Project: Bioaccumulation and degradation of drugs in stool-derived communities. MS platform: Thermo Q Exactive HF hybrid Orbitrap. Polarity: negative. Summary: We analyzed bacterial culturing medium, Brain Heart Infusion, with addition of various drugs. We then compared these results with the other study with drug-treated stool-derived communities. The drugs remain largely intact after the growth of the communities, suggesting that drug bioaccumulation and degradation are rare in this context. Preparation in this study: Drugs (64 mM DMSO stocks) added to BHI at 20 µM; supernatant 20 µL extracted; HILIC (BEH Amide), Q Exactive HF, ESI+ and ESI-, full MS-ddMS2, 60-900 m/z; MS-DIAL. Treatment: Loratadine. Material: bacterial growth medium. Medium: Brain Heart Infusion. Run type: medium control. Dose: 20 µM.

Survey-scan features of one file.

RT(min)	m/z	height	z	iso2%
2.87	521.173	1.4e5	-	-
2.87	319.115	1.2e5	-	-
2.87	524.248	1.5e6	1	-
2.87	431.104	1.0e6	1	-
2.87	589.210	9.3e5	1	-
2.87	558.216	8.7e5	-	-
2.87	354.178	6.0e5	-	-
2.87	250.093	4.7e5	-	-
2.87	414.200	4.0e5	-	-
2.87	373.192	3.8e5	-	-
2.87	598.284	3.8e5	-	-
2.87	401.168	3.6e5	-	-
2.87	167.997	2.7e5	-	-
2.87	404.187	2.4e5	-	-
2.87	557.258	1.9e5	-	-
2.87	168.042	1.9e5	-	-
2.87	453.211	1.4e5	-	-
2.88	547.200	1.2e6	-	-
2.88	433.194	7.7e5	-	-
2.88	304.115	6.7e5	-	-
2.88	329.147	3.6e5	-	-
2.88	419.179	3.3e5	-	-
2.88	587.268	2.7e5	-	-
2.88	447.173	2.6e5	-	-
2.88	276.139	2.5e5	-	-
2.88	543.690	2.5e5	-	-
2.88	396.189	2.4e5	-	-
2.88	373.221	2.1e5	-	-
2.88	416.251	1.5e5	-	-
2.88	418.167	1.3e5	-	-
2.89	272.173	1.4e6	1	-
2.89	323.029	6.8e5	-	-
2.89	473.091	6.0e5	-	-
2.89	178.072	4.6e5	-	-
2.89	544.226	3.4e5	-	-
2.89	343.162	2.8e5	-	-
2.89	348.141	2.4e5	-	-
2.89	487.216	2.1e5	-	-
2.89	161.056	1.1e6	-	-
2.89	115.003	1.0e6	-	-
2.89	253.131	6.4e5	-	-
2.89	87.008	6.3e5	-	-
2.89	246.109	6.2e5	-	-
2.89	114.019	5.4e5	-	-
2.89	677.338	4.0e5	-	-
2.89	206.066	3.8e5	-	-
2.89	185.056	3.7e5	-	-
2.89	405.071	3.6e5	-	-
2.89	166.965	2.3e5	-	-
2.89	336.168	2.2e5	-	-
2.89	329.195	2.1e5	-	-
2.89	543.242	2.0e5	-	-
2.89	547.289	2.0e5	-	-
2.89	218.067	2.0e5	-	-
2.89	420.235	1.6e5	-	-
2.89	140.011	1.6e5	-	-
2.89	400.232	1.5e5	-	-
2.89	207.051	1.3e5	-	-
2.90	537.063	5.7e5	-	-
2.90	371.157	4.0e5	-	-
2.90	133.027	2.8e5	-	-
2.90	301.044	2.5e5	-	-
2.90	236.023	2.2e5	-	-
2.90	198.991	2.1e5	-	-
2.91	158.925	5.2e5	-	-
2.91	257.126	3.7e5	-	-
2.91	197.894	3.6e5	-	-
2.91	178.884	3.4e5	-	-
2.91	88.987	3.2e5	-	-
2.91	373.065	3.0e5	-	-
2.91	257.114	3.0e5	-	-
2.91	277.033	1.7e5	-	-
2.91	322.045	1.2e6	-	-
2.91	196.950	1.1e6	-	-
2.91	483.294	9.9e5	1	-
2.91	342.143	7.3e5	-	-
2.91	202.083	6.9e5	-	-
2.91	443.632	6.0e5	-	-
2.91	294.928	5.7e5	-	-
2.91	178.940	5.5e5	-	-
2.91	420.022	4.3e5	-	-
2.91	264.147	3.6e5	-	-
2.91	581.271	3.6e5	-	-
2.91	308.162	3.5e5	-	-
2.91	559.238	3.0e5	-	-
2.91	204.014	2.9e5	-	-
2.91	112.936	2.8e5	-	-
2.91	314.906	2.2e5	-	-
2.91	259.034	2.2e5	-	-
2.91	96.701	1.9e5	-	-
2.91	332.110	1.4e5	-	-
2.91	186.964	1.3e5	-	-
2.92	303.131	6.4e5	-	-
2.92	210.962	4.6e5	-	-
2.92	164.956	4.6e5	-	-
2.92	331.055	3.6e5	-	-
2.92	216.928	3.4e5	-	-
2.92	376.136	3.1e5	-	-
2.92	301.188	2.9e5	-	-
2.92	401.108	2.8e5	-	-
2.92	251.115	2.5e5	-	-
2.92	412.113	2.5e5	-	-
2.92	358.066	2.4e5	-	-
2.92	97.238	2.4e5	-	-
2.92	443.191	1.6e5	-	-
2.92	203.019	1.5e5	-	-
2.93	460.028	5.7e5	-	-
2.93	318.130	4.0e5	-	-
2.93	199.001	3.4e5	-	-
2.93	372.081	2.6e5	-	-
2.93	364.066	2.3e5	-	-
2.93	406.076	1.7e5	-	-
2.94	369.058	9.0e5	-	-
2.94	383.059	8.2e5	-	-
2.94	300.049	4.8e5	-	-
2.94	433.158	3.9e5	-	-
2.94	330.071	2.8e5	-	-
2.94	270.158	2.2e5	-	-
2.94	274.105	1.1e6	1	-
2.94	268.055	6.0e5	-	-
2.94	444.247	5.9e5	-	-
2.94	328.174	5.5e5	-	-
2.94	673.270	5.1e5	1	-
2.94	297.083	2.6e5	-	-
2.94	673.318	2.5e5	-	-
2.94	293.099	2.4e5	-	-
2.94	479.145	2.0e5	-	-
2.95	469.278	1.5e6	1	-
2.95	393.222	1.3e6	-	-
2.95	188.067	1.3e6	-	-
2.95	308.099	1.3e6	1	-
2.95	309.132	1.2e6	-	-
2.95	445.193	1.2e6	-	-
2.95	174.101	1.2e6	-	-
2.95	246.073	1.2e6	-	-
2.95	259.105	1.1e6	-	-
2.95	266.088	9.8e5	1	-
2.95	156.077	8.9e5	-	-
2.95	180.148	8.0e5	-	-
2.95	567.333	7.9e5	-	-
2.95	195.051	7.3e5	-	-
2.95	155.059	6.4e5	-	-
2.95	619.305	6.3e5	-	-
2.95	420.174	4.8e5	-	-
2.95	280.104	4.6e5	-	-
2.95	93.045	4.1e5	-	-
2.95	236.077	4.1e5	-	-
2.95	423.163	4.1e5	2	-
2.95	250.093	3.7e5	-	-
2.95	387.152	3.6e5	-	-
2.95	430.231	3.3e5	-	-
2.95	110.071	2.9e5	-	-
2.95	379.136	2.6e5	-	-
2.95	262.105	2.4e5	-	-
2.95	351.141	2.3e5	-	-
2.95	137.035	1.9e5	-	-
2.95	375.152	1.8e5	-	-
2.95	173.745	1.7e5	-	-
2.95	114.055	1.6e5	-	-
2.95	172.466	1.4e5	-	-
2.96	242.151	9.5e5	-	-
2.96	292.115	9.5e5	-	-
2.96	345.214	7.7e5	-	-
2.96	190.072	7.2e5	-	-
2.96	239.115	7.0e5	-	-
2.96	472.205	5.9e5	-	-
2.96	289.115	5.3e5	-	-
2.96	317.110	4.3e5	-	-
2.96	361.137	4.2e5	-	-
2.96	376.101	3.3e5	-	-
2.96	372.225	3.2e5	-	-
2.96	367.136	2.9e5	-	-
2.96	305.018	2.9e5	-	-
2.96	402.236	2.3e5	-	-
2.96	455.263	2.1e5	-	-
2.96	531.279	2.1e5	-	-
2.96	146.095	2.0e5	-	-
2.96	420.236	1.9e5	-	-
2.96	459.257	1.7e5	-	-
2.96	108.056	1.6e5	-	-
2.96	416.215	1.6e5	-	-
2.96	501.268	1.5e5	-	-
2.96	405.163	1.3e5	-	-
2.96	315.131	1.3e5	-	-
2.96	373.209	1.4e6	1	-
2.96	243.062	1.2e6	-	-
2.96	211.083	1.0e6	-	-
2.96	215.067	9.9e5	-	-
2.96	116.928	9.7e5	-	-
2.96	171.041	9.0e5	-	-
2.96	68.995	8.0e5	-	-
2.96	388.147	7.9e5	-	-
2.96	115.920	7.3e5	-	-
2.96	290.100	7.1e5	-	-
2.96	162.040	6.4e5	-	-
2.96	320.110	5.6e5	-	-
2.96	189.051	5.1e5	-	-
2.96	362.121	4.9e5	-	-
2.96	358.210	4.6e5	-	-
2.96	359.194	4.4e5	-	-
2.96	153.148	4.0e5	-	-
2.96	331.126	4.0e5	-	-
2.96	505.179	3.7e5	1	-
2.96	382.173	3.3e5	-	-
2.96	276.084	2.8e5	-	-
2.96	460.242	2.7e5	1	-
2.96	340.163	2.6e5	-	-
2.96	247.130	2.2e5	-	-
2.96	391.148	2.1e5	-	-
2.96	425.179	2.1e5	-	-
2.96	248.089	2.1e5	-	-
2.96	432.247	1.9e5	-	-
2.96	296.136	1.8e5	-	-
2.96	473.273	1.7e5	-	-
2.96	429.247	1.6e5	-	-
2.96	367.174	1.5e5	-	-
2.96	95.024	1.3e5	-	-
2.96	474.257	1.3e5	-	-
2.97	287.173	7.2e5	-	-
2.97	337.125	7.0e5	-	-
2.97	406.220	5.5e5	-	-
2.97	460.224	5.4e5	1	-
2.97	497.102	4.2e5	-	-
2.97	347.121	4.1e5	-	-
2.97	492.294	4.0e5	1	-
2.97	245.089	3.5e5	-	-
2.97	318.094	3.2e5	-	-
2.97	395.131	2.7e5	-	-
2.97	357.104	2.6e5	-	-
2.97	317.183	2.6e5	-	-
2.97	326.147	2.5e5	-	-
2.97	390.116	2.2e5	-	-
2.97	117.928	2.1e5	-	-
2.97	444.174	2.1e5	-	-
2.97	403.147	2.0e5	-	-
2.97	432.174	1.7e5	-	-
2.97	377.132	1.6e5	-	-
2.97	344.194	1.6e5	-	-
2.97	419.142	1.5e5	-	-
2.97	418.158	1.5e5	-	-
2.97	814.794	1.4e5	2	-
2.97	359.050	1.3e5	-	-
2.97	349.137	1.3e5	-	-
2.98	244.141	1.4e6	1	-
2.98	491.163	1.1e6	1	-
2.98	348.105	7.6e5	1	-
2.98	100.933	5.2e5	-	-
2.98	87.008	3.6e5	-	-
2.98	365.120	3.3e5	-	-
2.98	485.201	1.8e5	-	-
2.98	293.049	1.5e5	-	-
2.98	294.083	1.2e6	1	-
2.98	282.121	1.1e6	1	-
2.98	245.125	8.9e5	1	-
2.98	229.046	4.1e5	-	-
2.98	519.158	3.5e5	1	-
2.98	316.115	3.0e5	-	-
2.98	462.185	2.6e5	-	-
2.98	660.809	2.1e5	-	-
2.98	520.750	2.1e5	2	-
2.98	312.132	2.0e5	-	-
2.98	306.094	1.7e5	-	-
2.98	417.103	1.6e5	-	-
2.98	191.006	1.4e5	-	-
2.99	274.152	7.1e5	-	-
2.99	191.009	3.1e5	-	-
2.99	532.238	2.6e5	1	-
2.99	242.078	2.3e5	-	-
2.99	540.172	2.1e5	-	-
2.99	490.180	2.1e5	-	-
3.00	201.051	5.3e5	-	-
3.00	345.178	4.2e5	1	-
3.00	224.068	3.1e5	-	-
3.00	681.178	1.4e5	-	-
3.00	224.023	1.4e5	-	-
3.00	704.240	1.4e5	-	-
3.01	133.013	1.1e6	-	-
3.01	230.126	6.6e5	-	-
3.01	317.147	4.3e5	1	-
3.01	144.923	3.8e5	-	-
3.01	521.739	3.6e5	2	-
3.01	374.132	3.4e5	1	-
3.01	404.142	3.2e5	-	-
3.01	217.119	2.8e5	-	-
3.01	361.045	2.5e5	-	-
3.01	304.526	2.1e5	-	-
3.01	336.043	1.7e5	-	-
3.01	386.278	1.6e5	-	-
3.01	414.284	1.5e5	-	-
3.01	487.252	1.3e5	-	-
3.01	610.060	1.2e5	-	-
3.01	302.147	7.4e5	1	11
3.01	335.157	6.9e5	1	-
3.01	269.089	6.6e5	1	-
3.01	268.105	3.8e5	-	-
3.01	246.073	3.3e5	-	-
3.01	191.029	3.2e5	-	-
3.01	161.093	2.8e5	-	-
3.01	303.168	2.4e5	-	-
3.01	652.343	2.1e5	-	-
3.01	359.169	1.7e5	-	-
3.01	487.211	1.5e5	2	-
3.01	228.062	1.5e5	-	-
3.01	661.311	1.5e5	2	-
3.01	340.126	1.3e5	-	-
3.02	260.136	5.8e5	-	-
3.02	324.529	4.9e5	2	-
3.02	273.157	4.9e5	1	-
3.02	203.103	4.1e5	-	-
3.02	569.684	1.4e5	-	-
3.02	513.124	1.4e5	-	-
3.02	650.067	1.3e5	-	-
3.03	549.217	1.4e6	1	6
3.03	301.163	6.4e5	-	-
3.03	100.933	5.3e5	-	-
3.03	288.132	4.4e5	-	-
3.03	395.241	3.8e5	1	-
3.03	184.001	2.9e5	-	-
3.03	589.280	2.6e5	2	-
3.03	616.295	1.5e5	-	-
3.03	402.200	8.2e5	1	-
3.03	259.141	7.8e5	1	-
3.03	333.059	7.0e5	-	-
3.03	287.148	2.2e5	-	-
3.03	405.127	1.6e5	-	-
3.03	352.108	1.3e5	-	-
3.03	85.028	1.3e5	-	-
3.03	333.178	1.3e5	-	-
3.04	621.201	7.2e5	1	-
3.04	515.320	4.2e5	1	-
3.04	361.173	4.1e5	1	-
3.04	191.009	2.9e5	-	-
3.04	191.011	2.2e5	-	-
3.04	360.189	2.1e5	-	-
3.04	354.061	1.3e5	-	-
3.04	319.037	1.2e5	-	-
3.05	307.151	1.4e6	1	-
3.05	549.180	5.1e5	1	-
3.05	389.168	2.7e5	1	-
3.05	388.184	2.6e5	-	-
3.05	606.075	2.0e5	-	-
3.05	564.180	1.7e5	-	-
3.06	347.157	5.0e5	1	-
3.06	324.037	2.8e5	2	-
3.06	492.159	2.4e5	-	-
3.06	375.152	2.3e5	-	-
3.06	338.066	2.1e5	-	-
3.06	458.078	1.3e5	-	-
3.06	190.969	7.2e5	-	-
3.06	578.689	4.3e5	2	-
3.06	344.040	3.2e5	2	-
3.06	191.035	1.3e5	-	-
3.07	113.936	7.5e5	-	-
3.07	291.794	2.5e5	-	-
3.07	195.859	2.1e5	-	-
3.08	210.904	1.1e6	-	-
3.08	196.923	1.0e6	-	-
3.08	158.978	1.0e6	1	12
3.08	288.987	4.5e5	-	-
3.08	97.959	4.5e5	-	-
3.08	196.931	2.3e5	-	-
3.08	195.926	2.1e5	-	-
3.08	164.934	1.4e5	-	-
3.08	282.157	5.8e5	1	-
3.08	356.990	3.8e5	-	-
3.08	216.909	3.1e5	-	-
3.08	196.885	2.7e5	-	-
3.08	174.937	1.4e5	-	-
3.09	259.023	6.3e5	-	-
3.09	190.972	5.9e5	1	-
3.09	421.076	4.3e5	-	-
3.09	458.030	1.7e5	2	-
3.10	111.008	1.3e6	-	-
3.10	350.103	4.9e5	1	-
3.10	273.193	3.8e5	1	-
3.10	301.199	2.9e5	1	-
3.10	618.673	2.7e5	2	-
3.11	457.539	2.3e5	-	-
3.11	530.295	1.9e5	1	-
3.11	489.055	1.4e5	1	-
3.13	477.542	2.4e5	-	-
3.13	457.047	1.3e5	-	-
3.13	96.969	1.4e6	-	-
3.13	191.070	5.1e5	-	-
3.13	191.011	2.5e5	-	-
3.14	477.050	3.0e5	1	-
3.14	497.053	1.5e5	2	-
3.15	111.008	1.3e6	-	-
3.15	96.969	1.4e6	-	-
3.15	191.070	5.2e5	-	-
3.15	190.974	5.0e5	-	-
3.16	146.938	6.6e5	-	-
3.16	89.024	4.6e5	-	-
3.17	191.067	6.6e5	-	-
3.17	96.959	6.3e5	-	-
3.17	158.978	3.1e5	-	-
3.17	486.547	1.2e5	-	-
3.19	118.050	5.9e5	-	-
3.19	61.987	3.8e5	-	-
3.19	129.019	1.4e5	-	-
